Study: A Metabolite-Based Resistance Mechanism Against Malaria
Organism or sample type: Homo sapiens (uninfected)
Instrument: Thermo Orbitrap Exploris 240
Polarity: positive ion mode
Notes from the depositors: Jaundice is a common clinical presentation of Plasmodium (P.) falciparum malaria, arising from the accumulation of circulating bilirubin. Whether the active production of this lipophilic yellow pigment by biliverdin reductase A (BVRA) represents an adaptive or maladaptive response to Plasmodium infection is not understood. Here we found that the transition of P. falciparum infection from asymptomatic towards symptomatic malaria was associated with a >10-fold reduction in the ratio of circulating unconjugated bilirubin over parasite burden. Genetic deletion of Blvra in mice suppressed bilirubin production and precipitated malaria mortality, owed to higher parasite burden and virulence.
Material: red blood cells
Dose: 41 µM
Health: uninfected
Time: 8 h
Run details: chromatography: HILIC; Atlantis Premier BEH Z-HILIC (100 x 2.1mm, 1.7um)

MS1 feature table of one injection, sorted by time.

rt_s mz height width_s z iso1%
1037 800.5775 2.4e5 6 - -
1037 857.1673 2.3e5 22 - -
1037 93.4945 2.2e5 38 - -
1037 756.6496 2.2e5 19 - -
1037 801.9435 1.9e5 5 - -
1037 688.4106 1.8e5 8 - -
1037 858.4477 1.7e5 14 - -
1037 798.7885 1.7e5 8 - -
1037 800.4185 1.6e5 5 - -
1037 896.8774 1.5e5 5 - -
1037 857.8693 1.5e5 16 - -
1037 98.9744 1.3e5 22 - -
1037 93.4574 1.2e5 17 - -
1038 805.7391 2.9e5 9 - -
1038 794.6303 2.9e5 19 - -
1038 893.7037 2.7e5 6 - -
1038 890.1733 2.2e5 12 - -
1038 882.4650 1.8e5 15 - -
1038 839.2783 1.7e5 16 - -
1038 779.8820 1.4e5 12 - -
1038 760.0972 1.2e5 5 - -
1039 844.2733 4.2e5 9 2 86
1039 857.5686 3.4e5 41 - -
1039 794.9458 3.2e5 12 - -
1039 798.4734 3.0e5 14 - -
1039 802.2071 2.1e5 16 - -
1039 805.4756 2.0e5 13 - -
1039 758.1497 2.0e5 9 2 135
1039 888.9988 1.9e5 9 - -
1039 896.2890 1.8e5 21 - -
1039 850.6135 1.7e5 7 - -
1039 757.8489 1.7e5 6 - -
1039 813.0029 1.6e5 12 - -
1039 794.5270 1.5e5 6 - -
1039 801.3664 1.2e5 6 - -
1040 797.6315 3.3e5 6 - -
1040 757.7018 3.0e5 8 - -
1040 894.1123 3.0e5 19 - -
1040 723.4312 2.1e5 8 - -
1040 779.3350 2.0e5 17 - -
1040 800.6830 1.4e5 9 - -
1040 758.5508 1.3e5 7 - -
1040 723.1431 1.1e5 8 - -
1041 850.5025 3.1e5 8 - -
1041 840.1099 3.0e5 4 - -
1041 837.9412 2.8e5 17 - -
1041 839.3865 2.1e5 20 3 114
1041 805.6879 2.0e5 20 - -
1041 795.4192 1.9e5 12 - -
1041 857.0676 1.8e5 19 - -
1041 190.9790 1.7e5 40 - -
1041 802.5236 1.5e5 7 - -
1041 755.2000 1.5e5 7 - -
1041 839.3342 1.5e5 11 - -
1041 844.2182 3.6e5 39 - -
1041 894.4661 2.7e5 15 - -
1041 885.7424 2.4e5 8 - -
1041 890.1153 2.1e5 22 - -
1041 846.8292 2.1e5 9 - -
1041 896.4075 1.9e5 13 - -
1041 885.3514 1.4e5 9 - -
1041 813.1622 1.3e5 5 - -
1041 754.3481 1.1e5 6 - -
1042 887.4065 2.8e5 5 1 89
1042 892.7618 2.0e5 7 - -
1042 887.8788 1.5e5 10 - -
1042 896.7015 1.5e5 12 - -
1042 839.9439 1.2e5 8 - -
1042 210.1096 1.1e5 6 - -
1043 886.5821 1.3e5 7 - -
1043 805.6349 1.2e5 6 - -
1043 837.8866 1.1e5 7 - -
1043 98.9613 8.8e4 6 - -
1044 839.1644 2.6e5 5 - -
1044 837.2182 2.3e5 10 - -
1044 892.6459 1.5e5 10 - -
1044 886.9964 1.1e5 9 - -
1044 765.4032 9.2e4 7 - -
1044 895.4673 9.1e4 5 - -
1045 799.8399 1.4e5 5 - -
1045 800.4711 1.3e5 7 - -
1045 894.6423 8.0e4 9 - -
1046 885.4653 2.8e5 7 - -
1046 844.0551 1.6e5 6 - -
1046 894.1725 1.4e5 7 - -
1046 759.8981 1.2e5 4 - -
1046 892.5291 1.1e5 6 - -
1046 889.1777 8.7e4 7 - -
1047 843.2192 1.8e5 6 - -
1047 796.4737 1.4e5 5 - -
1047 888.7027 1.1e5 6 - -
1047 797.7374 1.0e5 5 - -
1047 765.4526 8.8e4 6 - -
1048 88.0755 3.5e5 37 - -
1049 723.3834 1.7e5 5 - -
1049 779.3354 1.4e5 6 - -
1049 210.1963 6.0e4 25 - -
1050 90.0911 1.1e5 46 - -
1050 845.7165 1.0e5 4 - -
1050 374.3009 8.0e4 47 - -
1051 157.1333 1.3e5 82 - -
1051 894.0565 7.3e4 5 - -
1052 113.1072 4.8e5 33 - -
1052 184.1806 2.0e5 24 - -
1052 156.1493 8.5e4 22 - -
1052 72.0807 2.9e5 22 - -
1052 139.1228 2.5e5 29 - -
1053 116.1068 1.5e5 23 - -
1053 182.1649 1.2e5 31 - -
1053 159.1490 6.1e4 21 - -
1054 115.1228 5.6e5 22 - -
1054 117.1385 8.0e4 18 - -
1055 143.1541 1.4e5 19 - -
1055 75.0933 6.8e4 17 - -
1056 194.1173 2.8e5 19 - -
1056 167.1541 1.8e5 21 1 15
1061 194.1174 2.8e5 5 - -
1080 194.1172 2.3e5 12 - -
1081 111.0915 5.2e5 9 - -
1082 113.1071 4.1e5 18 - -
1091 111.0914 5.8e5 10 - -
1096 111.0914 5.7e5 19 - -
1096 115.1227 3.1e5 31 - -
1112 114.0659 2.7e5 28 - -
1121 194.1172 1.4e5 6 - -
1128 194.1172 1.4e5 6 - -
1132 194.1171 1.5e5 5 - -
1135 239.1486 4.0e5 73 - -
1139 194.1171 1.5e5 6 - -
1139 239.1485 4.1e5 16 - -
1142 194.1172 1.5e5 6 - -
1147 194.1171 1.6e5 6 - -
1154 194.1171 1.5e5 10 - -
1170 74.0948 7.9e4 10 - -
1176 194.1171 1.7e5 19 - -
1184 194.1171 1.6e5 7 - -
